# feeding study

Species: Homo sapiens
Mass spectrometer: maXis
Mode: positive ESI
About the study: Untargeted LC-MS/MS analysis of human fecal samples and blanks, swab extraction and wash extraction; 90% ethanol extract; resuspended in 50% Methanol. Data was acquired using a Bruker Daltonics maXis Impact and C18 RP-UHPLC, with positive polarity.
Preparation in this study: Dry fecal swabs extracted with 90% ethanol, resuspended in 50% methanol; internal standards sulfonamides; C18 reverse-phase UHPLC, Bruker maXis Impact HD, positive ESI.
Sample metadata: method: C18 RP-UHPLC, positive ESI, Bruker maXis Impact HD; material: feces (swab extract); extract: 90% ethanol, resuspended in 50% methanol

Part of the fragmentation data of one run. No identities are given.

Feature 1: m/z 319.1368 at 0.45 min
{"mz": [70.0637, 84.0803, 86.0971, 123.0803, 124.0395, 125.1137, 130.0508, 132.1028, 140.0691, 142.0843, 152.9854, 156.1011, 159.0746, 168.0613, 170.0444, 183.1112, 187.1425, 198.1110, 205.0809, 261.1482, 317.1205, 319.1363],
 "intensity": [15, 30, 135, 15, 32, 19, 20, 19, 16, 15, 23, 38, 15, 17, 45, 29, 37, 24, 16, 16, 48, 999]}

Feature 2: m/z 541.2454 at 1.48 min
{"mz": [144.0641, 267.1197, 269.1304, 271.0457, 295.1140, 295.1526, 338.1093, 389.0689, 541.2469],
 "intensity": [53, 65, 50, 48, 78, 92, 82, 53, 999]}

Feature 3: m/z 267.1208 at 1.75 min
{"mz": [103.0547, 109.0652, 119.0851, 120.0806, 121.0834, 121.1005, 123.0808, 125.0939, 130.9979, 139.0740, 179.0671, 179.1036],
 "intensity": [94, 112, 74, 999, 131, 75, 274, 56, 53, 86, 53, 101]}

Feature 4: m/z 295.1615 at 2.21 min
{"mz": [86.0956, 91.0543, 119.0489, 123.0806, 136.0757, 137.0803, 237.1090],
 "intensity": [47, 213, 178, 63, 999, 71, 84]}

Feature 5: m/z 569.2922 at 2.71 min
{"mz": [86.0973, 164.1074, 178.1219, 196.1336, 197.1346, 210.1134, 212.1249, 213.1267, 230.1366, 245.1841, 257.1884, 277.1939, 323.1514, 323.1959, 324.2017, 325.2026, 353.2031, 371.2200, 372.2201, 389.2272, 533.2718, 551.2780],
 "intensity": [94, 150, 69, 283, 59, 66, 56, 86, 97, 140, 53, 58, 58, 999, 308, 95, 156, 238, 80, 94, 79, 65]}

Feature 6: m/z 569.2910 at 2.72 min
{"mz": [86.0992, 164.1063, 186.1122, 187.1058, 194.1156, 196.1340, 197.1353, 201.1255, 210.1127, 245.1887, 248.1506, 277.1902, 305.1886, 323.1954, 324.1987, 353.2091, 371.2211, 389.2284, 456.5152, 533.2684, 534.2707, 551.2839],
 "intensity": [45, 166, 65, 48, 48, 190, 60, 56, 117, 106, 66, 81, 61, 999, 163, 124, 145, 168, 50, 80, 61, 58]}

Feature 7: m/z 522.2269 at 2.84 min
{"mz": [147.0427, 155.1147, 156.1214, 176.1064, 206.1180, 239.0852, 251.1248, 253.0884, 277.1949, 292.2036, 293.1319, 294.2156, 295.2224, 303.1713, 320.1954, 321.2065, 335.1021, 337.1079, 397.0986, 423.2303, 440.2549, 441.2558],
 "intensity": [420, 153, 81, 243, 570, 100, 108, 83, 221, 95, 82, 383, 223, 96, 218, 77, 76, 90, 82, 111, 999, 248]}

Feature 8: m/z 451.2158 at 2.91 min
{"mz": [113.0612, 140.0668, 165.0579, 239.1208, 251.1286, 263.1295, 267.1195, 267.1552, 277.1831, 449.1992, 451.2149],
 "intensity": [21, 21, 22, 21, 21, 23, 36, 23, 24, 101, 999]}

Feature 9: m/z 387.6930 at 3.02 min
{"mz": [72.0813, 74.0613, 103.0550, 110.0720, 120.0810, 121.0849, 128.1074, 153.0662, 156.0767, 158.0982, 166.0604, 171.0770, 174.1290, 176.1069, 181.0593, 199.0706, 212.1190, 239.1134, 240.1163, 257.1263, 268.1086, 285.1342],
 "intensity": [97, 97, 117, 676, 999, 129, 128, 60, 106, 71, 56, 210, 96, 196, 53, 67, 57, 248, 51, 385, 94, 138]}

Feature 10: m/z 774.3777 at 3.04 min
{"mz": [110.0725, 201.1226, 257.1279, 285.1352, 360.1635, 500.2543, 550.2504, 627.3360, 655.3244, 756.3757, 774.3752],
 "intensity": [48, 48, 118, 62, 53, 51, 48, 87, 78, 76, 999]}

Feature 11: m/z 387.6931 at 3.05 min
{"mz": [72.0816, 91.0563, 103.0538, 110.0719, 120.0809, 121.0848, 125.0710, 128.1073, 156.0764, 157.0984, 158.0972, 159.0535, 171.0757, 174.1294, 176.1068, 181.0623, 239.1152, 257.1270, 258.1262, 268.1116, 285.1341],
 "intensity": [74, 89, 121, 582, 999, 98, 69, 70, 81, 51, 71, 41, 118, 54, 137, 53, 229, 298, 46, 69, 71]}

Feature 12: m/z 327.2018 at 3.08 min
{"mz": [70.0661, 89.0604, 91.0559, 107.0516, 110.0725, 119.0491, 120.0466, 120.0817, 121.0982, 123.0825, 133.0856, 136.0764, 159.0339, 175.0281, 177.0420, 177.1101, 195.0533, 212.0883, 215.1385, 229.1560, 325.1242, 325.1657],
 "intensity": [85, 810, 213, 107, 118, 236, 59, 165, 89, 69, 549, 999, 118, 61, 76, 68, 72, 85, 140, 245, 84, 168]}

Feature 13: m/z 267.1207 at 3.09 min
{"mz": [73.0295, 93.0573, 105.0699, 106.0672, 107.0840, 109.0642, 109.1039, 119.0863, 120.0808, 123.0823, 141.0223, 159.0327, 161.0936, 176.1436, 177.0421, 177.1469, 195.0556, 204.1382, 205.1402, 209.0807, 222.1470, 267.1221],
 "intensity": [65, 127, 66, 70, 67, 81, 76, 123, 266, 122, 104, 182, 99, 630, 118, 121, 112, 999, 155, 133, 78, 185]}

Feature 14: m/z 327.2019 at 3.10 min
{"mz": [70.0668, 84.0802, 86.0981, 89.0599, 91.0544, 97.0679, 109.1036, 110.0689, 119.0497, 120.0817, 123.0796, 133.0860, 134.0947, 136.0766, 139.0059, 141.0229, 159.1191, 169.1335, 177.0453, 229.1542, 230.1601, 267.1240],
 "intensity": [198, 129, 131, 530, 182, 84, 92, 83, 301, 83, 110, 128, 83, 999, 93, 83, 99, 120, 89, 408, 118, 79]}

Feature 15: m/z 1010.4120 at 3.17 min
{"mz": [127.0372, 213.1232, 325.0871, 382.1805, 410.1740, 438.1718, 555.2259, 572.2222, 600.2092, 618.2336, 649.1962, 650.2829, 685.2113, 744.2585, 762.2775, 763.2706, 780.2822, 781.2886, 798.2972, 799.3008, 800.2983, 1010.4150],
 "intensity": [123, 999, 112, 200, 557, 164, 86, 157, 89, 103, 86, 145, 95, 128, 282, 97, 256, 107, 592, 283, 171, 108]}

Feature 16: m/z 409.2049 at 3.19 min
{"mz": [85.0294, 123.0845, 125.0949, 136.0763, 143.1064, 152.1063, 187.0766, 188.0719, 189.0529, 191.0814, 227.1256, 228.1322, 237.1121, 251.1039, 320.1917, 323.1966, 347.1667, 391.1945, 392.1976, 407.2222, 409.2026],
 "intensity": [164, 46, 111, 289, 102, 46, 43, 78, 53, 64, 100, 56, 47, 82, 41, 81, 64, 999, 123, 205, 877]}

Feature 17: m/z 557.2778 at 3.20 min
{"mz": [116.0695, 129.0540, 131.0733, 139.0867, 183.1107, 187.1028, 200.1413, 203.0861, 213.1235, 228.1389, 231.0795, 232.0814, 252.1787, 279.1368, 283.1530, 295.1158, 309.1642, 316.1686, 317.1706, 431.2361, 555.2652, 557.2775],
 "intensity": [21, 20, 37, 57, 21, 41, 20, 85, 191, 21, 88, 19, 21, 19, 45, 58, 18, 80, 19, 30, 42, 999]}

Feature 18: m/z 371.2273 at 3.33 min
{"mz": [86.0969, 87.0426, 89.0602, 90.0633, 129.0667, 133.0858, 136.0761, 177.0903, 177.1127, 196.1443, 197.1279, 214.1555, 215.1400, 369.1934],
 "intensity": [106, 49, 999, 44, 80, 594, 50, 43, 122, 81, 86, 45, 118, 53]}

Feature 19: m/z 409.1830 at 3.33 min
{"mz": [349.1829, 350.1866, 407.1879, 409.1872],
 "intensity": [354, 53, 999, 110]}

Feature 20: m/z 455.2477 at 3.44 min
{"mz": [83.0494, 87.0454, 89.0606, 99.0437, 111.0442, 125.0595, 129.0541, 131.0696, 133.0864, 137.0596, 151.0969, 155.0703, 175.0963, 177.1104, 199.0982, 215.1412, 229.1535, 267.1228, 271.1119, 435.2167, 453.2310, 455.2510],
 "intensity": [177, 412, 999, 611, 531, 222, 216, 123, 666, 134, 153, 588, 170, 114, 132, 120, 234, 137, 109, 331, 172, 161]}

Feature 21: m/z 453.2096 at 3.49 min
{"mz": [393.2088, 394.2122, 451.2133, 453.2096],
 "intensity": [276, 55, 999, 258]}

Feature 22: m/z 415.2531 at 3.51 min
{"mz": [72.0805, 87.0451, 89.0601, 120.0806, 129.1012, 133.0858, 147.1136, 159.1137, 177.1124, 183.1147, 187.1085, 193.0827, 201.1216, 209.0781, 213.0170, 213.0388, 227.1058, 229.1611, 267.1292, 312.1153, 313.1297, 317.1058],
 "intensity": [91, 108, 999, 81, 113, 617, 77, 149, 216, 117, 168, 77, 77, 193, 70, 75, 71, 88, 84, 108, 74, 82]}

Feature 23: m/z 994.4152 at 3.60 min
{"mz": [213.1230, 214.1266, 489.1533, 669.2137, 746.2766, 764.2891, 782.2983, 783.3015],
 "intensity": [999, 121, 41, 46, 75, 42, 125, 59]}

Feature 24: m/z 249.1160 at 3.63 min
{"mz": [100.9912, 115.0545, 119.0013, 126.0439, 128.0611, 129.0690, 139.0533, 145.0160, 148.0562, 157.0653, 159.0807, 161.0640, 163.0273, 164.0284, 181.0393, 189.0431, 204.0781, 205.0886, 207.0530, 227.1019, 233.0696, 249.1167],
 "intensity": [464, 145, 180, 179, 124, 163, 143, 599, 121, 155, 296, 669, 999, 122, 204, 730, 193, 181, 765, 214, 712, 268]}

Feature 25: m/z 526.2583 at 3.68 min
{"mz": [70.0664, 84.0810, 86.0971, 116.0703, 127.0380, 129.1017, 168.1012, 185.1649, 203.0999, 209.0896, 213.1227, 213.1587, 220.1067, 223.1056, 226.1171, 243.1442, 244.1637, 306.1444, 349.1493, 412.1809, 523.2634, 524.2673],
 "intensity": [128, 114, 113, 194, 105, 357, 860, 162, 290, 124, 999, 128, 127, 107, 262, 229, 134, 177, 253, 571, 490, 119]}

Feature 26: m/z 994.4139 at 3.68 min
{"mz": [213.1229, 214.1270, 669.2172, 746.2775, 764.2858, 782.3002, 783.3007, 784.2964],
 "intensity": [999, 106, 41, 63, 40, 128, 49, 40]}

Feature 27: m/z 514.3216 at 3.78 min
{"mz": [84.0812, 86.0968, 142.1204, 152.1411, 185.1640, 187.1068, 187.1437, 188.1098, 197.1276, 209.0745, 215.1379, 225.1238, 300.1910, 310.2106, 313.1402, 338.2058, 339.2043, 356.2170, 368.1864, 384.2111, 385.2148],
 "intensity": [87, 126, 43, 43, 50, 999, 58, 85, 185, 47, 89, 42, 44, 275, 69, 401, 56, 398, 48, 358, 56]}

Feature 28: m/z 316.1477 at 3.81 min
{"mz": [84.0807, 85.0276, 93.0686, 105.0334, 109.0637, 124.0760, 130.0631, 131.0254, 132.0810, 139.0034, 144.0832, 145.0156, 149.0581, 151.0739, 159.0909, 161.0621, 163.0271, 174.0719, 189.0444, 207.0526, 233.0690, 314.1424],
 "intensity": [207, 149, 124, 142, 229, 126, 146, 128, 626, 290, 344, 154, 468, 149, 999, 162, 220, 158, 198, 129, 127, 141]}

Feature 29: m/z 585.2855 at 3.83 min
{"mz": [213.1225, 525.2882, 583.2905, 585.2861],
 "intensity": [112, 66, 999, 532]}

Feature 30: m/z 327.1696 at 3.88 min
{"mz": [87.0434, 89.0593, 97.0649, 99.0435, 111.0421, 123.0426, 123.0819, 125.0591, 133.0876, 137.0549, 155.0697, 161.0979, 193.0650, 197.0770, 203.1432, 255.1221, 261.1259, 283.1226, 287.1441, 303.1406, 305.1546, 325.1981],
 "intensity": [399, 699, 424, 393, 482, 461, 544, 539, 461, 331, 399, 409, 326, 339, 318, 445, 492, 347, 808, 999, 924, 471]}

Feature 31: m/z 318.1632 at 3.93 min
{"mz": [111.0445, 124.0758, 150.0903, 152.0686, 161.0632, 180.0998, 189.0429, 195.0884, 196.0967, 226.0738, 227.1144, 231.1100, 233.0671, 241.0956, 242.1045, 246.1344, 247.1405, 257.1626, 286.1294, 301.1505, 302.1561, 315.6584],
 "intensity": [183, 310, 999, 288, 217, 292, 213, 416, 324, 165, 220, 248, 216, 305, 165, 517, 335, 562, 192, 522, 173, 191]}

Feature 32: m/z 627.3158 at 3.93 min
{"mz": [83.0481, 87.0443, 89.0599, 99.0438, 111.0436, 131.0690, 133.0853, 155.0682, 177.1104, 195.1203, 204.1035, 213.1230, 305.1623, 357.1627, 569.3104, 570.3143, 624.0364, 625.2928, 625.3235, 627.3162],
 "intensity": [7, 10, 23, 6, 10, 6, 35, 12, 13, 5, 5, 31, 5, 6, 67, 15, 11, 8, 8, 999]}

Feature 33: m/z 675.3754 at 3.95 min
{"mz": [87.0443, 89.0596, 99.0442, 111.0438, 125.0593, 129.0539, 131.0697, 133.0852, 134.0879, 137.0587, 155.0697, 173.0797, 175.0958, 177.1112, 199.0955, 213.1207, 221.1382, 243.1201, 261.1330, 305.1578, 331.1715, 673.3359],
 "intensity": [181, 435, 192, 151, 82, 76, 85, 800, 66, 74, 310, 103, 75, 250, 60, 77, 42, 68, 47, 58, 52, 999]}

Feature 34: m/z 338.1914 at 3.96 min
{"mz": [89.0591, 99.0432, 111.0430, 133.0848, 136.0746, 145.0166, 161.0644, 163.0265, 164.0700, 174.0717, 177.1103, 183.0762, 189.0429, 196.0850, 207.0531, 218.0978, 233.0681, 251.0787, 277.0946, 293.1420, 315.1543, 321.1200],
 "intensity": [497, 276, 242, 357, 286, 377, 310, 361, 801, 271, 195, 203, 630, 309, 595, 230, 999, 755, 757, 250, 669, 299]}

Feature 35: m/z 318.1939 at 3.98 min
{"mz": [73.0285, 80.0532, 87.0443, 89.0594, 102.0672, 124.0776, 133.0850, 134.0887, 177.1106],
 "intensity": [627, 79, 81, 999, 85, 106, 345, 60, 100]}

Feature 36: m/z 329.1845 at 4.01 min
{"mz": [84.0836, 89.0590, 111.0418, 115.0745, 122.1047, 123.0777, 123.1131, 131.0311, 133.0849, 137.0933, 147.0745, 177.1123, 188.0034, 189.0420, 207.0552, 209.0511, 224.0377, 227.0559, 245.0693, 255.1158, 291.0447, 305.1534],
 "intensity": [182, 999, 194, 267, 175, 311, 192, 186, 857, 240, 225, 299, 201, 221, 271, 217, 182, 356, 680, 537, 206, 175]}

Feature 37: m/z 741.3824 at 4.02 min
{"mz": [741.3823],
 "intensity": [999]}

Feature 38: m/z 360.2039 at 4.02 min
{"mz": [69.0342, 83.0488, 87.0437, 89.0597, 99.0436, 109.0641, 111.0434, 122.0644, 125.0581, 129.0535, 133.0854, 155.0690, 177.1106, 189.0417, 196.0845, 207.0524, 233.0682, 240.1099, 251.0786, 277.0943, 321.1184, 337.1677],
 "intensity": [227, 307, 556, 999, 577, 128, 384, 191, 161, 184, 687, 275, 165, 251, 137, 209, 443, 137, 232, 315, 169, 235]}

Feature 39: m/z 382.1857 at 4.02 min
{"mz": [89.0594, 99.0443, 111.0429, 161.0644, 180.1000, 183.0756, 189.0418, 207.0523, 233.0689, 261.1285, 277.0941, 287.1432, 303.1390, 305.1563, 331.1689, 347.1646, 349.1804, 357.6652, 375.1957, 379.1788, 379.6782, 382.1854],
 "intensity": [95, 109, 50, 46, 74, 46, 66, 88, 97, 55, 60, 53, 94, 109, 113, 122, 134, 74, 73, 102, 146, 999]}

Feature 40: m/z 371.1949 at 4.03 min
{"mz": [69.0343, 83.0498, 87.0439, 89.0593, 99.0439, 111.0430, 129.0526, 133.0855, 151.0748, 155.0677, 175.0550, 193.0644, 217.1047, 259.1166, 261.1317, 287.1440, 303.1398, 305.1534, 331.1709, 347.1645, 348.1664, 349.1812],
 "intensity": [181, 253, 353, 999, 845, 393, 238, 320, 187, 172, 257, 159, 169, 241, 319, 303, 488, 500, 323, 698, 153, 757]}

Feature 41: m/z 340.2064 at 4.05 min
{"mz": [58.0439, 73.0285, 80.0544, 87.0435, 89.0595, 90.0636, 102.0673, 124.0800, 133.0850, 177.1104],
 "intensity": [58, 400, 113, 96, 999, 45, 75, 52, 362, 75]}

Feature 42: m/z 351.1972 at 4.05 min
{"mz": [73.0284, 89.0596, 119.0612, 131.0691, 133.0847, 134.0904, 175.1218, 176.1250, 177.1104, 193.1327, 288.1990, 334.2104, 347.1661, 349.1808],
 "intensity": [78, 999, 53, 53, 596, 53, 251, 51, 292, 57, 61, 152, 50, 51]}

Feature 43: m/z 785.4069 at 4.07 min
{"mz": [785.4073],
 "intensity": [999]}

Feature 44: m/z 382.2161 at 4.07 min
{"mz": [69.0336, 73.0284, 83.0492, 87.0437, 89.0593, 95.0489, 99.0436, 100.0509, 109.0639, 111.0429, 113.0588, 122.0639, 125.0585, 129.0535, 131.0694, 133.0848, 137.0586, 144.0770, 155.0689, 173.0791, 177.1104, 199.0952],
 "intensity": [168, 80, 216, 583, 999, 70, 571, 140, 89, 486, 86, 218, 179, 222, 65, 583, 115, 95, 312, 80, 119, 73]}

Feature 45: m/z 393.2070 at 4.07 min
{"mz": [69.0338, 83.0493, 87.0440, 89.0595, 99.0437, 111.0435, 133.0849, 155.0694, 177.1098, 217.1024, 261.1282, 287.1433, 303.1378, 305.1541, 306.1573, 331.1692, 347.1649, 348.1667, 349.1799, 375.1951, 391.1906, 393.2064],
 "intensity": [197, 163, 315, 763, 696, 284, 471, 140, 156, 94, 271, 165, 378, 519, 91, 379, 764, 130, 656, 512, 999, 627]}

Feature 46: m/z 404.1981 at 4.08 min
{"mz": [89.0595, 99.0436, 111.0432, 133.0857, 189.0422, 207.0530, 233.0679, 251.0779, 261.1281, 277.0932, 287.1435, 303.1391, 305.1538, 331.1701, 347.1649, 349.1799, 375.1938, 391.1903, 393.2051, 401.1898, 401.6901, 404.1977],
 "intensity": [52, 51, 26, 39, 28, 33, 46, 32, 27, 26, 28, 44, 56, 47, 59, 72, 41, 84, 53, 76, 118, 999]}

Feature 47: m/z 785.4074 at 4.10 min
{"mz": [133.0850, 785.4066],
 "intensity": [12, 999]}

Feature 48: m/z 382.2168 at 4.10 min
{"mz": [87.0437, 89.0592, 133.0847, 144.0765, 145.0161, 161.0637, 163.0268, 174.0712, 177.1105, 189.0420, 196.0839, 205.0892, 207.0531, 218.0964, 233.0679, 240.1092, 251.0780, 262.1224, 277.0934, 321.1190, 359.1789, 359.6812],
 "intensity": [206, 999, 853, 168, 257, 186, 187, 220, 437, 420, 331, 153, 388, 302, 779, 285, 516, 184, 622, 250, 410, 188]}

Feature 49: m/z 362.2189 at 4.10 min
{"mz": [73.0284, 80.0544, 87.0436, 89.0594, 102.0663, 124.0800, 133.0846, 177.1104],
 "intensity": [358, 126, 120, 999, 157, 94, 594, 124]}

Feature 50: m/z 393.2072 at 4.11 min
{"mz": [89.0588, 99.0430, 111.0416, 120.0460, 129.0512, 135.0416, 155.0682, 185.0699, 193.0627, 197.0783, 221.0820, 249.0752, 270.0845, 278.0792, 279.0860, 305.1521, 331.1679, 347.1652, 349.1822, 375.1983, 391.1891, 393.2070],
 "intensity": [794, 440, 497, 420, 287, 619, 299, 304, 338, 423, 292, 784, 361, 999, 811, 458, 292, 675, 550, 349, 757, 726]}

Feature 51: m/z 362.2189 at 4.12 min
{"mz": [58.0439, 73.0283, 80.0544, 87.0436, 89.0593, 102.0670, 124.0799, 133.0845, 177.1111],
 "intensity": [45, 319, 116, 144, 999, 180, 109, 493, 138]}

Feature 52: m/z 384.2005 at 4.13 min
{"mz": [89.0594, 99.0441, 103.0375, 111.0428, 133.0844, 144.0760, 161.0622, 163.0259, 177.1101, 189.0422, 207.0535, 221.1360, 233.0674, 251.0775, 260.1234, 277.0947, 278.1011, 359.6799, 381.1921, 381.6953, 382.1932, 384.2003],
 "intensity": [150, 42, 26, 48, 120, 38, 30, 32, 70, 31, 48, 22, 52, 43, 69, 56, 23, 33, 35, 127, 40, 999]}

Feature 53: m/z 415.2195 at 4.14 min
{"mz": [69.0333, 83.0490, 87.0440, 89.0593, 99.0435, 111.0429, 129.0536, 133.0844, 155.0684, 177.1107, 261.1287, 287.1455, 303.1381, 305.1536, 331.1690, 347.1637, 349.1796, 375.1954, 391.1902, 392.1927, 393.2050, 394.2078],
 "intensity": [229, 270, 443, 999, 628, 370, 160, 636, 197, 278, 242, 214, 318, 423, 323, 647, 642, 437, 857, 184, 724, 133]}

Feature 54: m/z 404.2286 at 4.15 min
{"mz": [69.0332, 83.0491, 87.0436, 89.0593, 99.0436, 111.0429, 122.0636, 125.0583, 129.0533, 131.0684, 133.0848, 144.0764, 155.0686, 177.1094, 199.0938, 207.0521, 233.0701, 240.1094, 251.0786, 277.0934, 381.1939, 393.2073],
 "intensity": [141, 147, 455, 999, 467, 359, 195, 123, 163, 96, 799, 187, 237, 232, 110, 93, 189, 91, 110, 154, 89, 88]}

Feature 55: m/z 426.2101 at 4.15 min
{"mz": [89.0593, 99.0433, 111.0431, 133.0845, 177.1102, 207.0512, 233.0680, 277.0931, 303.1375, 305.1539, 331.1708, 347.1641, 349.1787, 375.1961, 391.1912, 393.2054, 401.1906, 419.2216, 423.2015, 423.7038, 424.2056, 426.2101],
 "intensity": [64, 39, 22, 37, 22, 22, 48, 33, 31, 41, 36, 50, 61, 36, 58, 56, 32, 33, 104, 109, 29, 999]}

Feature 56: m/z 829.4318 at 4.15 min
{"mz": [133.0848, 829.4312],
 "intensity": [7, 999]}

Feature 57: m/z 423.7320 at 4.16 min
{"mz": [69.0340, 87.0435, 89.0594, 99.0434, 105.0331, 133.0849, 149.0583, 177.1110, 189.0411, 233.0688, 251.0773, 277.0962, 303.1371, 305.1506, 331.1688, 347.1632, 349.1808, 375.1977, 391.1888, 393.2064, 401.1891, 419.2215],
 "intensity": [125, 183, 468, 280, 271, 405, 999, 139, 163, 246, 203, 174, 180, 230, 176, 309, 321, 246, 326, 231, 248, 159]}

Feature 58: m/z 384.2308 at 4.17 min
{"mz": [73.0281, 80.0542, 87.0434, 89.0591, 102.0664, 124.0792, 133.0844, 134.0874, 177.1104],
 "intensity": [375, 160, 136, 999, 215, 95, 639, 46, 128]}

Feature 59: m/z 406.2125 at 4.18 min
{"mz": [87.0447, 89.0592, 111.0415, 133.0844, 144.0748, 145.0158, 163.0262, 177.1100, 189.0420, 207.0502, 218.0968, 233.0690, 251.0768, 277.0925, 321.1189, 381.1935, 381.6923, 403.2032, 403.7059, 404.2031, 404.7008, 406.2126],
 "intensity": [16, 105, 16, 101, 23, 15, 19, 62, 28, 23, 15, 46, 28, 36, 17, 18, 22, 53, 106, 50, 15, 999]}

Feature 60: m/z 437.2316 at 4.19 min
{"mz": [69.0333, 83.0483, 87.0436, 89.0590, 99.0431, 111.0428, 129.0528, 133.0847, 155.0680, 177.1098, 261.1276, 303.1376, 305.1537, 331.1685, 347.1638, 349.1795, 375.1952, 391.1901, 393.2053, 419.2201, 435.2148, 437.2306],
 "intensity": [188, 167, 354, 999, 550, 319, 134, 650, 208, 249, 167, 224, 330, 188, 446, 436, 332, 627, 569, 307, 659, 534]}

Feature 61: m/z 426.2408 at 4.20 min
{"mz": [69.0333, 73.0290, 83.0486, 87.0434, 89.0592, 90.0625, 99.0435, 100.0502, 109.0635, 111.0428, 113.0577, 122.0637, 125.0581, 129.0533, 131.0690, 133.0842, 137.0582, 144.0762, 155.0679, 173.0791, 177.1098, 199.0943],
 "intensity": [142, 71, 185, 565, 999, 104, 565, 149, 75, 317, 107, 226, 166, 206, 90, 896, 131, 133, 346, 117, 211, 78]}

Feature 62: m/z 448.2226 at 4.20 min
{"mz": [89.0593, 99.0434, 133.0849, 233.0690, 251.0768, 277.0933, 303.1378, 305.1533, 331.1676, 347.1640, 349.1797, 375.1944, 391.1894, 393.2050, 419.2197, 423.2000, 435.2144, 437.2294, 445.2135, 445.7155, 446.2155, 448.2222],
 "intensity": [37, 27, 33, 24, 15, 20, 16, 29, 19, 32, 37, 27, 45, 38, 26, 18, 44, 39, 108, 82, 22, 999]}

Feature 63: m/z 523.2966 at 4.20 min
{"mz": [87.0435, 89.0590, 95.0483, 99.0434, 111.0428, 113.0577, 133.0843, 134.0875, 137.0578, 151.0950, 155.0690, 177.1099, 181.0477, 195.1199, 199.0945, 239.1457, 243.1194, 287.1441, 331.1697, 520.2564, 520.7572, 521.2623],
 "intensity": [202, 890, 112, 101, 256, 86, 999, 87, 122, 74, 249, 284, 64, 109, 138, 95, 124, 107, 68, 171, 135, 72]}
